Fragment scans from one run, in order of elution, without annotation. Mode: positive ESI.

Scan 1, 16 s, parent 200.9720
{55.9348; 2351 | 128.9507; 7559 | 131.9741; 4072 | 135.9454; 3276 | 146.9612; 7729 | 153.9558; 3071 | 155.9746; 10000 | 158.9614; 2988 | 177.9563; 8140 | 200.9724; 2935}

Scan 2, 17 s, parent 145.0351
{56.9652; 393 | 59.9409; 319 | 84.9597; 10000 | 97.0075; 521 | 102.9702; 3284 | 117.9696; 304 | 120.9807; 2198 | 121.9660; 1722 | 122.0191; 6851 | 128.9506; 356}

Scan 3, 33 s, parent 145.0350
{56.9652; 375 | 62.9294; 569 | 84.9597; 10000 | 97.0075; 669 | 102.9702; 2981 | 103.9554; 351 | 120.9807; 1763 | 121.9661; 3450 | 122.0191; 8330 | 138.9917; 267}

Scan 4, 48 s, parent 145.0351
{56.9653; 469 | 62.9294; 518 | 84.9598; 10000 | 85.9632; 297 | 97.0076; 549 | 102.9703; 3201 | 120.9809; 1847 | 121.9661; 2764 | 122.0192; 7827 | 138.9913; 264}

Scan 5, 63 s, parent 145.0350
{56.9651; 331 | 62.9294; 445 | 84.9597; 10000 | 85.9631; 243 | 97.0076; 657 | 102.9702; 2959 | 103.9554; 350 | 120.9807; 2139 | 121.9660; 2776 | 122.0191; 7583}

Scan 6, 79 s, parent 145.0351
{56.9652; 390 | 62.9294; 573 | 84.9597; 10000 | 97.0075; 717 | 102.9702; 2881 | 103.9557; 263 | 120.9807; 1838 | 121.9661; 2742 | 122.0191; 7998 | 138.9912; 272}

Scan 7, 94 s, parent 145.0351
{56.9652; 374 | 62.9294; 500 | 84.9597; 10000 | 97.0075; 724 | 102.9702; 2925 | 103.9555; 230 | 120.9807; 1952 | 121.9661; 2639 | 122.0191; 7153 | 138.9909; 245}

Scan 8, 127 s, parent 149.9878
{67.9351; 2632 | 87.0040; 10000 | 96.0092; 1328 | 113.9636; 2920 | 122.0191; 2878 | 126.9718; 2424 | 128.0191; 1810 | 131.9740; 2537 | 140.9510; 1613 | 144.9824; 1666}

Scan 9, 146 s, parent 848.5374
{81.0701; 393 | 86.0965; 4211 | 124.9997; 979 | 146.9818; 4883 | 184.0733; 10000 | 478.3292; 720 | 502.3278; 930 | 597.4869; 1041 | 721.4802; 384 | 780.5511; 1346}

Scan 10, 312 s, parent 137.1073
{67.9955; 405 | 137.1069; 10000}

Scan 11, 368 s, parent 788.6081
{60.0812; 153 | 86.0965; 1088 | 124.9999; 349 | 184.0732; 10000 | 185.0768; 1597 | 186.0783; 529 | 512.9606; 108 | 615.4296; 118 | 725.2116; 106 | 741.9365; 106}

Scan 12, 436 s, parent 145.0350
{56.9652; 340 | 62.9294; 729 | 84.9597; 10000 | 85.9630; 248 | 97.0075; 606 | 102.9702; 2986 | 103.9557; 287 | 120.9807; 1981 | 121.9660; 4119 | 122.0191; 7646}

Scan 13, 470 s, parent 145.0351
{56.9652; 429 | 62.9294; 537 | 84.9597; 10000 | 85.9631; 284 | 97.0075; 652 | 102.9702; 3088 | 120.9808; 1898 | 121.9661; 3201 | 122.0191; 7588 | 138.9910; 273}

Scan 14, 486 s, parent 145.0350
{56.9652; 351 | 62.9294; 509 | 84.9597; 10000 | 97.0076; 543 | 102.9702; 3113 | 103.9555; 324 | 120.9807; 1908 | 121.9660; 3269 | 122.0191; 7446 | 138.9911; 293}

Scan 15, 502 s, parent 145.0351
{56.9652; 442 | 62.9294; 546 | 84.9598; 10000 | 85.9630; 306 | 97.0076; 615 | 102.9702; 3269 | 120.9807; 1936 | 121.9660; 3125 | 122.0192; 7339 | 138.9919; 228}

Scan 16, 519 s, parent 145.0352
{56.9652; 379 | 62.9294; 460 | 84.9598; 10000 | 85.9632; 294 | 97.0076; 621 | 102.9702; 3152 | 120.9807; 1943 | 121.9661; 2671 | 122.0192; 7622 | 138.9911; 253}

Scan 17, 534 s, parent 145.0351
{56.9653; 391 | 62.9294; 472 | 84.9597; 10000 | 97.0076; 635 | 102.9702; 3071 | 103.9556; 252 | 120.9808; 1881 | 121.9661; 2720 | 122.0192; 8115 | 138.9912; 329}

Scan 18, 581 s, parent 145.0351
{56.9652; 477 | 62.9294; 448 | 84.9597; 10000 | 97.0075; 560 | 102.9702; 3142 | 103.9556; 296 | 120.9808; 1858 | 121.9660; 2986 | 122.0192; 7520 | 138.9910; 240}

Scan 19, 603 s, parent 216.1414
{57.9692; 247 | 75.9888; 245 | 80.9481; 253 | 92.0527; 1635 | 131.0450; 317 | 133.9267; 461 | 151.9375; 2744 | 157.0263; 1261 | 176.1465; 1185 | 216.1415; 10000}

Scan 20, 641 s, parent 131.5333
{87.0041; 2717 | 88.0042; 10000 | 89.0019; 2001 | 96.0093; 497 | 97.0095; 8066 | 98.0072; 1869 | 106.0148; 701 | 113.9637; 889 | 115.9641; 2502 | 116.9722; 517}

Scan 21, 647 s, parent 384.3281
{92.0524; 1700 | 102.0342; 353 | 176.0577; 311 | 384.3294; 10000}

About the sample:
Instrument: Q Exactive
Study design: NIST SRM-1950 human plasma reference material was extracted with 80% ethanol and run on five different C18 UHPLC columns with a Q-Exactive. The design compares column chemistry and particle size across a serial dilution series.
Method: Kinetex 1.7 um C18
Run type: blank
Dataset: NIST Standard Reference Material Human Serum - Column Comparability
